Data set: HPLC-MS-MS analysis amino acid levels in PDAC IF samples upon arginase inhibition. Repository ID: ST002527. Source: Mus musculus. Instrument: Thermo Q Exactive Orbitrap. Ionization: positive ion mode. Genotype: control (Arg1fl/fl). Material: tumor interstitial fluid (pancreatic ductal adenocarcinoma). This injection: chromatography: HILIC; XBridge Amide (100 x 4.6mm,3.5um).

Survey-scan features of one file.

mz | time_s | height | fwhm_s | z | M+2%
339.2888 | 218 | 2.1e5 | 15 | - | -
396.3311 | 218 | 2.1e5 | 8 | - | -
165.0756 | 218 | 2.1e5 | 14 | - | -
279.1225 | 218 | 2.0e5 | 15 | - | -
370.3311 | 218 | 1.9e5 | 16 | - | -
411.3043 | 218 | 1.9e5 | 11 | - | -
340.1552 | 218 | 1.7e5 | 8 | - | -
436.4598 | 218 | 1.7e5 | 11 | - | -
277.1068 | 218 | 1.6e5 | 11 | - | -
113.2903 | 218 | 1.6e5 | 15 | - | -
440.3571 | 218 | 1.5e5 | 13 | - | -
108.3088 | 218 | 1.4e5 | 11 | - | -
428.0856 | 218 | 1.4e5 | 8 | - | -
461.2866 | 218 | 1.4e5 | 11 | - | -
426.3242 | 218 | 1.3e5 | 8 | - | -
441.3547 | 218 | 1.2e5 | 6 | - | -
350.3049 | 218 | 1.2e5 | 14 | - | -
446.2163 | 218 | 1.1e5 | 15 | - | -
348.2734 | 218 | 1.1e5 | 10 | - | -
267.1224 | 220 | 6.6e5 | 11 | 1 | -
436.3992 | 220 | 6.5e5 | 13 | 1 | -
372.3468 | 220 | 5.6e5 | 13 | 1 | -
383.2186 | 220 | 4.9e5 | 13 | 1 | -
327.2527 | 220 | 4.0e5 | 11 | 1 | -
118.0650 | 220 | 3.9e5 | 17 | - | -
295.0128 | 220 | 3.3e5 | 11 | - | -
149.0960 | 220 | 2.8e5 | 14 | - | -
344.3155 | 220 | 2.7e5 | 11 | - | -
405.3199 | 220 | 2.5e5 | 10 | - | -
384.7722 | 220 | 2.2e5 | 11 | 2 | -
346.3311 | 220 | 2.1e5 | 30 | - | -
300.1519 | 220 | 1.6e5 | 14 | - | -
482.2062 | 220 | 1.5e5 | 7 | - | -
369.1698 | 220 | 1.4e5 | 8 | - | -
419.3720 | 220 | 1.3e5 | 10 | - | -
265.2525 | 220 | 1.3e5 | 10 | - | -
134.0963 | 220 | 1.2e5 | 17 | - | -
129.0545 | 220 | 1.2e5 | 13 | - | -
118.3145 | 220 | 1.1e5 | 17 | - | -
460.2684 | 220 | 1.0e5 | 13 | - | -
115.0541 | 220 | 1.0e5 | 11 | - | -
203.1065 | 220 | 7.4e4 | 13 | - | -
434.3832 | 221 | 7.8e5 | 10 | 1 | -
257.0570 | 221 | 4.4e5 | 11 | - | -
367.2447 | 221 | 3.1e5 | 14 | - | -
121.0646 | 221 | 3.0e5 | 10 | - | -
356.3515 | 221 | 3.0e5 | 13 | 1 | -
298.0835 | 221 | 2.9e5 | 8 | - | -
341.3042 | 221 | 2.9e5 | 21 | - | -
443.2765 | 221 | 2.8e5 | 13 | - | -
453.2091 | 221 | 1.9e5 | 17 | - | -
460.3990 | 221 | 1.9e5 | 8 | - | -
343.1874 | 221 | 1.7e5 | 10 | - | -
268.2269 | 221 | 1.6e5 | 21 | - | -
279.0390 | 221 | 1.6e5 | 10 | - | -
484.3835 | 221 | 1.6e5 | 11 | - | -
413.2663 | 221 | 1.6e5 | 15 | - | -
225.1959 | 221 | 1.5e5 | 13 | - | -
320.0654 | 221 | 1.5e5 | 11 | - | -
417.3576 | 221 | 1.4e5 | 8 | - | -
437.3723 | 221 | 1.4e5 | 7 | - | -
278.2090 | 221 | 1.1e5 | 8 | - | -
410.3473 | 221 | 9.0e4 | 11 | - | -
146.1651 | 221 | 8.9e4 | 13 | - | -
244.1542 | 221 | 6.2e4 | 13 | - | -
316.2842 | 222 | 6.5e5 | 10 | 1 | -
413.3230 | 222 | 5.1e5 | 10 | 1 | -
242.2112 | 222 | 3.7e5 | 11 | 1 | -
453.1810 | 222 | 3.2e5 | 14 | - | -
427.3022 | 222 | 2.9e5 | 10 | 1 | -
432.3664 | 222 | 2.4e5 | 10 | 1 | -
308.2217 | 222 | 2.1e5 | 13 | - | -
105.0698 | 222 | 1.7e5 | 10 | - | -
96.9217 | 222 | 1.6e5 | 14 | - | -
239.1276 | 222 | 1.6e5 | 10 | - | -
192.1381 | 222 | 1.6e5 | 11 | - | -
450.2005 | 222 | 1.2e5 | 8 | - | -
439.3384 | 222 | 1.2e5 | 8 | - | -
469.2191 | 222 | 1.1e5 | 11 | - | -
294.1826 | 222 | 8.7e4 | 11 | - | -
429.2967 | 224 | 3.7e5 | 11 | 1 | -
67.0417 | 224 | 2.8e5 | 28 | - | -
473.2918 | 224 | 2.5e5 | 15 | - | -
371.2789 | 224 | 2.1e5 | 15 | - | -
436.2807 | 224 | 1.4e5 | 6 | - | -
406.3517 | 224 | 1.4e5 | 7 | - | -
261.1097 | 224 | 1.0e5 | 13 | - | -
165.1636 | 224 | 9.3e4 | 13 | - | -
414.2843 | 224 | 8.3e4 | 11 | - | -
123.1167 | 224 | 5.5e4 | 11 | - | -
320.2431 | 224 | 4.5e4 | 8 | - | -
193.1585 | 225 | 5.0e5 | 13 | 1 | -
391.3408 | 225 | 4.9e5 | 10 | - | -
175.1479 | 225 | 2.8e5 | 11 | - | -
476.2726 | 225 | 2.6e5 | 17 | - | -
463.3419 | 225 | 2.5e5 | 8 | 2 | -
227.2115 | 225 | 1.9e5 | 11 | - | -
376.1746 | 225 | 1.8e5 | 7 | - | -
410.2659 | 225 | 1.8e5 | 7 | - | -
485.1934 | 225 | 1.7e5 | 15 | - | -
